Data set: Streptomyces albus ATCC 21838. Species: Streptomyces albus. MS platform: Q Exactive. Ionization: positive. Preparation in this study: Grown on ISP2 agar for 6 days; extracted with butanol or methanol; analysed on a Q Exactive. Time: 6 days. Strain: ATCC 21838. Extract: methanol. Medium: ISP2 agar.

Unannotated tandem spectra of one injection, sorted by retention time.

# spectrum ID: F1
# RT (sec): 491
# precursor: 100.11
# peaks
mass=82.066; height=2
mass=83.086; height=100
mass=88.005; height=16
mass=89.002; height=32
mass=97.010; height=5
mass=98.008; height=10
mass=100.112; height=42
END

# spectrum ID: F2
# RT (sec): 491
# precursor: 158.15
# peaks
mass=88.112; height=1
mass=102.092; height=23
mass=122.164; height=1
mass=142.860; height=1
mass=158.154; height=100
END

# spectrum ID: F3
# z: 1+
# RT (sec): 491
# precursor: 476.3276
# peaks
mass=235.052; height=5
mass=291.114; height=29
mass=347.177; height=100
mass=403.240; height=12
END

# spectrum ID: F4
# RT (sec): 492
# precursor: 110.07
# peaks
mass=85.007; height=5
mass=87.005; height=100
mass=93.045; height=2
mass=96.010; height=6
mass=110.072; height=59
END

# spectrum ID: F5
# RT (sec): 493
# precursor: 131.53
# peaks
mass=83.097; height=2
mass=86.097; height=31
mass=88.005; height=100
mass=97.010; height=35
mass=103.956; height=13
mass=115.964; height=28
mass=117.039; height=2
mass=121.966; height=84
END

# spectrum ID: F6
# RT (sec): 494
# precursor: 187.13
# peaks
mass=80.932; height=3
mass=83.086; height=16
mass=88.022; height=100
mass=105.048; height=3
mass=116.952; height=32
mass=117.960; height=14
mass=118.968; height=17
mass=119.975; height=10
mass=134.962; height=5
mass=142.068; height=4
mass=145.954; height=4
mass=152.103; height=3
mass=163.965; height=6
mass=187.126; height=83
END

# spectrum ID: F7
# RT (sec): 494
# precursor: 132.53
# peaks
mass=86.097; height=53
mass=88.005; height=5
mass=88.022; height=22
mass=89.002; height=100
mass=98.008; height=40
mass=100.014; height=3
mass=115.120; height=3
mass=117.960; height=30
mass=121.966; height=15
END

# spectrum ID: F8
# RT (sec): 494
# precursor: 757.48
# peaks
mass=164.008; height=3
mass=265.140; height=20
mass=365.231; height=6
mass=415.245; height=75
mass=497.321; height=22
mass=515.334; height=69
mass=709.605; height=3
mass=739.475; height=93
mass=744.010; height=3
mass=757.484; height=100
END

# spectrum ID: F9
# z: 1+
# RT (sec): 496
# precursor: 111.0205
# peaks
mass=88.005; height=100
mass=97.010; height=31
mass=98.962; height=2
END

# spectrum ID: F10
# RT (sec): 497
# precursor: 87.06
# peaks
mass=87.045; height=18
mass=87.056; height=100
mass=87.092; height=96
mass=87.196; height=5
END

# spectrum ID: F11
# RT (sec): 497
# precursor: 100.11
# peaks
mass=82.066; height=2
mass=83.086; height=100
mass=85.040; height=5
mass=88.005; height=7
mass=89.002; height=15
mass=97.010; height=2
mass=98.008; height=6
mass=100.112; height=36
END

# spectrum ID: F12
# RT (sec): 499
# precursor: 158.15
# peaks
mass=102.092; height=22
mass=158.154; height=100
END

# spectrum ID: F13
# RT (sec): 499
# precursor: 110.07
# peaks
mass=83.061; height=3
mass=85.007; height=2
mass=87.005; height=26
mass=110.072; height=100
END

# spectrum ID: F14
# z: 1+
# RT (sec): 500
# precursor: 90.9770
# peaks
mass=88.005; height=100
mass=89.003; height=31
END

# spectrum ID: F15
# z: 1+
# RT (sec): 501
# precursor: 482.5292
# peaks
mass=85.102; height=2
mass=226.253; height=1
mass=230.247; height=1
mass=254.284; height=11
mass=258.279; height=5
mass=282.315; height=2
mass=286.311; height=1
mass=441.297; height=4
mass=464.519; height=13
mass=482.529; height=100
END

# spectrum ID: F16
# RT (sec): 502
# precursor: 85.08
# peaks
mass=85.040; height=63
mass=85.048; height=13
mass=85.077; height=100
END

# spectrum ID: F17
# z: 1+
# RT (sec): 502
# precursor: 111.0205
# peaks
mass=83.061; height=1
mass=88.005; height=100
mass=97.010; height=30
mass=98.962; height=1
END

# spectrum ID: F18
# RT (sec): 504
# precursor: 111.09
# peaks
mass=83.061; height=1
mass=88.005; height=100
mass=94.066; height=3
mass=97.010; height=30
mass=98.962; height=2
mass=111.092; height=100
END

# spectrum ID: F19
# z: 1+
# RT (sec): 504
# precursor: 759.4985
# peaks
mass=129.019; height=3
mass=232.239; height=4
mass=265.141; height=4
mass=269.007; height=3
mass=302.867; height=4
mass=417.261; height=47
mass=499.337; height=25
mass=517.351; height=39
mass=555.499; height=4
mass=741.488; height=100
mass=759.503; height=84
END

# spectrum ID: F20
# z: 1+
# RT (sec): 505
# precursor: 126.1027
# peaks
mass=81.045; height=2
mass=82.066; height=8
mass=83.061; height=8
mass=84.056; height=7
mass=84.069; height=1
mass=84.081; height=5
mass=85.040; height=1
mass=85.077; height=27
mass=86.084; height=5
mass=89.027; height=1
mass=96.081; height=4
mass=97.076; height=2
mass=98.071; height=1
mass=99.092; height=2
mass=109.076; height=39
mass=111.079; height=1
mass=112.063; height=1
mass=126.103; height=100
END

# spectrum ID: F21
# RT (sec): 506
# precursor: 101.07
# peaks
mass=83.050; height=12
mass=84.082; height=6
mass=84.089; height=4
mass=89.003; height=2
mass=101.071; height=100
END

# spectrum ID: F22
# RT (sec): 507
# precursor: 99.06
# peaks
mass=81.070; height=31
mass=82.066; height=100
mass=88.005; height=40
mass=97.010; height=18
END

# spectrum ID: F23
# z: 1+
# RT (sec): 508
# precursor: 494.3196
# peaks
mass=147.117; height=1
mass=253.042; height=42
mass=309.105; height=98
mass=365.168; height=100
mass=421.230; height=4
mass=447.347; height=3
END

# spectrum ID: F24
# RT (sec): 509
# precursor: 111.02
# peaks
mass=83.061; height=2
mass=84.081; height=2
mass=88.005; height=100
mass=94.065; height=7
mass=96.056; height=1
mass=96.068; height=2
mass=97.010; height=25
END

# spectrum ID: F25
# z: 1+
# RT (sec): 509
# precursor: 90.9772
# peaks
mass=88.005; height=100
mass=89.002; height=47
END

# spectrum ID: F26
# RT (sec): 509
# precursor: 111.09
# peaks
mass=83.061; height=1
mass=84.081; height=1
mass=88.005; height=39
mass=94.066; height=3
mass=96.056; height=1
mass=96.069; height=2
mass=97.010; height=13
mass=111.092; height=100
END

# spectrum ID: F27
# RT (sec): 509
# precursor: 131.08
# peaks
mass=85.077; height=36
mass=87.004; height=4
mass=88.005; height=100
mass=88.076; height=4
mass=89.941; height=21
mass=97.010; height=36
mass=107.951; height=6
mass=113.964; height=4
mass=115.964; height=23
mass=131.082; height=5
END

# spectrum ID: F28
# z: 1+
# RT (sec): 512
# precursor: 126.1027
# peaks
mass=81.046; height=2
mass=82.066; height=8
mass=83.061; height=7
mass=84.056; height=8
mass=84.064; height=1
mass=84.069; height=3
mass=84.081; height=6
mass=85.040; height=2
mass=85.077; height=28
mass=86.084; height=7
mass=89.924; height=1
mass=96.081; height=9
mass=97.077; height=1
mass=98.072; height=2
mass=99.092; height=4
mass=109.076; height=46
mass=111.055; height=1
mass=111.079; height=1
mass=112.063; height=1
mass=126.103; height=100
END

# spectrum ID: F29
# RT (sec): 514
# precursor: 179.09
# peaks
mass=95.061; height=16
mass=97.040; height=3
mass=110.072; height=3
mass=120.056; height=2
mass=136.087; height=1
mass=137.082; height=100
mass=138.102; height=1
mass=161.082; height=3
mass=179.092; height=21
END

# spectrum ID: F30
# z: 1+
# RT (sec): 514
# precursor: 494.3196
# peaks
mass=253.042; height=43
mass=309.105; height=100
mass=365.168; height=88
mass=421.230; height=3
END
